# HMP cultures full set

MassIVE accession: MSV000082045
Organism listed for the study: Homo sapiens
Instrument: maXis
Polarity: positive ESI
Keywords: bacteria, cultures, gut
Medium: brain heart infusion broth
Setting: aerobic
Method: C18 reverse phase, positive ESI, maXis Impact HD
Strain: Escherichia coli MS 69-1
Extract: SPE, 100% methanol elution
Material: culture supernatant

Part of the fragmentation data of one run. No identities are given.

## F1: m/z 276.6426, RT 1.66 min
mass:
84.044 95.062 102.057 110.071 121.046 166.064 167.082 196.107 212.120 213.091 218.119 227.111 229.984 233.153
Abundance:
23 16 23 100 16 21 23 17 38 29 40 35 16 26

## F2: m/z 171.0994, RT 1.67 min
mass:
84.958 85.036 111.081 119.029 124.004 129.979 143.117 147.948 169.087 171.098
Abundance:
5 4 7 6 6 5 5 4 4 100

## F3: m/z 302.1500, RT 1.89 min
mass:
79.053 84.083 116.077 137.042 142.063 170.059 188.067 188.085 205.099 206.100 210.149 246.104 255.100 302.146
Abundance:
8 9 8 10 9 8 12 13 22 10 9 8 10 100

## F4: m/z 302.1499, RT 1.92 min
mass:
85.043 133.078 143.073 160.095 188.073 199.066 201.083 203.015 205.100 231.069 256.148 282.988 290.102 302.152
Abundance:
8 10 11 8 15 9 8 10 28 9 12 9 17 100

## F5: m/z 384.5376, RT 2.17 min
mass:
84.044 110.071 127.085 155.087 183.152 207.124 229.155 235.119 259.138 266.126 286.181 315.153 363.178 363.678
Abundance:
21 100 20 45 19 24 37 23 18 30 18 24 56 22

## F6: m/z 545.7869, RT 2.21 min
mass:
120.076 127.085 136.078 155.075 171.077 187.106 203.103 228.099 259.134 260.126 340.214 416.219 436.256 545.790
Abundance:
19 79 23 27 33 24 89 22 19 100 21 18 23 39

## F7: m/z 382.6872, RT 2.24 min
mass:
84.043 86.096 120.078 127.080 147.114 167.082 185.092 195.079 217.133 244.166 259.070 315.149 341.680 342.183
Abundance:
18 26 20 17 20 44 28 35 21 100 41 16 50 20

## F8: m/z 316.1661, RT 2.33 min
mass:
84.044 104.051 112.085 129.103 183.123 183.146 188.094 200.150 213.087 227.113 229.156 255.109 272.136 273.142
Abundance:
6 14 10 5 9 6 24 18 11 6 34 7 100 8

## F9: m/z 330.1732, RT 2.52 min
mass:
84.043 102.053 120.080 143.117 148.059 169.097 171.110 194.121 217.133 218.137 227.102 245.115 246.118 268.165
Abundance:
19 15 36 25 22 11 33 13 62 11 15 100 13 37

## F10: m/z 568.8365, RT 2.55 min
mass:
86.095 115.085 129.102 133.060 197.126 198.125 213.087 226.118 229.154 230.113 231.116 329.183 339.204 468.243
Abundance:
5 3 6 3 2 4 6 11 2 100 11 3 3 4

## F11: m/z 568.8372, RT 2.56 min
mass:
84.081 86.095 115.087 129.102 133.057 198.124 213.086 214.119 226.118 229.155 230.113 231.113 329.181 339.203
Abundance:
3 7 3 9 3 3 8 3 12 3 100 8 3 4

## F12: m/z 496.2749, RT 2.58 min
mass:
110.069 120.084 155.079 183.148 197.124 215.138 266.113 328.226 351.203 352.187 352.212 379.194 478.258 493.271
Abundance:
14 9 8 30 7 8 34 7 100 8 12 20 7 7

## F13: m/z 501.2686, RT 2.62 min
mass:
86.095 127.086 136.074 155.080 169.132 181.097 197.128 215.139 226.117 229.154 230.114 272.159 292.131 421.172
Abundance:
19 12 79 25 22 21 16 100 19 18 89 38 21 21

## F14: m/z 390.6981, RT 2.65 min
mass:
86.096 98.098 143.118 147.051 169.104 171.111 188.065 245.131 269.109 285.122 344.180 345.188 382.165 388.233
Abundance:
9 13 100 11 9 65 9 24 10 9 43 9 15 10

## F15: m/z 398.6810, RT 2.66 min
mass:
84.047 212.091 248.065 275.125 285.134 326.141 340.143 349.146 350.149 354.103 368.693 389.674 390.175 398.680
Abundance:
5 5 4 6 5 26 19 56 5 5 4 15 6 100

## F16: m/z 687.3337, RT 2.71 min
mass:
120.081 167.081 185.092 189.088 212.104 217.082 229.155 230.159 288.118 440.250 441.253 534.221 535.263 647.303
Abundance:
5 9 6 6 14 20 100 11 10 33 9 6 9 6

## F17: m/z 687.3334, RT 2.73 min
mass:
120.078 167.085 185.094 189.090 212.101 217.081 229.156 230.159 245.112 314.145 440.253 441.254 534.219 535.263
Abundance:
19 11 14 9 10 33 100 20 10 9 29 15 17 10

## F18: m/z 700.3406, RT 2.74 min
mass:
86.096 120.079 199.069 207.114 212.102 215.104 229.155 230.153 243.098 309.147 314.139 440.251 441.258 534.222
Abundance:
13 20 12 12 30 12 100 12 29 16 21 38 15 17

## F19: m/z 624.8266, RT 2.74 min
mass:
86.095 110.071 116.068 159.074 183.150 217.076 245.126 299.173 400.088 461.217 461.507 542.219 622.038 623.037
Abundance:
43 32 100 23 23 24 27 22 20 21 25 20 50 22

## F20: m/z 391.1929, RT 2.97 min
mass:
105.073 141.105 169.973 188.154 189.051 197.120 223.073 254.010 264.051 275.135 281.036 343.223 373.180 391.191
Abundance:
9 10 8 13 10 8 11 9 8 10 11 11 16 100

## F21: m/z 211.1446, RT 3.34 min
mass:
86.095 131.002 138.126 140.144 140.161 140.958 165.158 169.079 183.148 211.145
Abundance:
10 4 4 7 7 4 4 4 12 100

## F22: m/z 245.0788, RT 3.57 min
mass:
95.084 98.059 120.079 121.084 151.051 161.006 168.075 181.016 181.056 185.095 189.053 203.981 243.278 245.080
Abundance:
5 6 18 5 5 4 6 6 5 6 5 7 7 100

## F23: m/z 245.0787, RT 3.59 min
mass:
98.059 108.088 115.955 120.079 147.047 181.095 190.054 195.026 198.988 226.044 227.032 227.074 241.001 245.079
Abundance:
7 6 8 32 8 6 10 6 9 7 5 5 6 100

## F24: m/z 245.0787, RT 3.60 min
mass:
98.976 120.080 141.994 154.066 185.136 197.081 201.093 206.039 211.141 223.028 227.178 245.077
Abundance:
4 16 10 11 4 6 8 7 6 6 7 100

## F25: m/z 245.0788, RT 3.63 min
mass:
111.118 145.991 154.073 169.098 189.022 199.100 205.121 206.054 213.164 215.076 217.091 223.077 242.868 245.080
Abundance:
9 6 6 5 4 9 7 9 6 8 10 6 6 100

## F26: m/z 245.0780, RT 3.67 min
mass:
98.064 99.059 120.081 136.084 139.007 146.099 154.071 167.873 186.147 199.081 245.079
Abundance:
10 11 30 13 7 12 18 14 10 8 100

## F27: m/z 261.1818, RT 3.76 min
mass:
97.990 107.041 108.073 144.915 186.988 193.133 203.027 210.013 214.111 218.052 220.096 238.946 259.030 261.182
Abundance:
8 9 9 10 9 9 7 10 12 9 9 12 9 100

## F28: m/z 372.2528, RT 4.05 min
mass:
152.982 203.079 255.039 255.091 258.071 279.046 307.084 326.144 335.965 337.297 350.881 355.070 370.422 372.252
Abundance:
8 11 15 9 20 14 8 9 16 14 13 15 10 100

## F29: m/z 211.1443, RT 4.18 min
mass:
83.976 84.965 86.094 98.057 125.985 127.090 138.124 149.060 151.036 154.074 183.151 195.175 208.987 211.147
Abundance:
5 6 7 9 13 6 7 5 5 5 11 6 5 100

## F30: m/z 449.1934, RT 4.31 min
mass:
85.061 119.087 133.102 135.110 159.121 177.126 177.148 209.147 247.180 264.195 282.205 283.217 371.225 419.657
Abundance:
6 18 7 7 6 19 6 6 11 17 100 26 9 6
